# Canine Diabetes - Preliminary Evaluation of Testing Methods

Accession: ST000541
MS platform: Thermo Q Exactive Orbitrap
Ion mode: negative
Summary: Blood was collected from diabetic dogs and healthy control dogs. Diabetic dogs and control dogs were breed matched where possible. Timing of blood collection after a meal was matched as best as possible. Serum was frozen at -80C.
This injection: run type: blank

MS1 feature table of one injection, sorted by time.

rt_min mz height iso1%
15.43 140.9397 2.2e4 -
15.43 895.5491 2.4e4 -
15.44 240.0605 2.2e4 -
15.44 876.5011 2.2e4 -
15.45 223.0736 3.6e4 -
15.45 845.5649 3.1e4 -
15.45 128.0254 3.8e4 -
15.45 128.8814 3.3e4 -
15.45 243.0997 3.2e4 -
15.45 122.0721 2.4e4 -
15.45 284.8411 2.1e4 -
15.45 339.1998 2.1e4 -
15.46 200.0940 5.3e4 -
15.46 188.0941 4.0e4 -
15.46 117.0604 3.7e4 -
15.46 241.0842 2.7e4 -
15.46 172.0516 2.2e4 -
15.46 162.0784 4.0e4 -
15.46 142.0159 3.0e4 -
15.46 192.0889 2.9e4 -
15.46 207.0886 2.6e4 -
15.46 209.0581 2.4e4 -
15.46 102.0096 2.3e4 -
15.46 181.0730 2.2e4 -
15.46 156.0315 4.8e4 -
15.46 840.5787 2.2e4 -
15.47 116.7952 2.9e4 -
15.47 834.6139 2.1e4 -
15.48 900.5835 2.7e4 -
15.48 164.8389 2.1e4 -
15.49 806.5829 2.4e4 -
15.50 252.1000 3.5e4 -
15.50 144.0443 5.1e4 -
15.50 134.0554 3.4e4 -
15.51 141.0208 1.2e5 -
15.51 158.0362 4.6e4 -
15.51 121.0597 4.6e4 -
15.51 185.0468 4.0e4 -
15.51 123.0315 3.8e4 -
15.51 140.0255 3.6e4 -
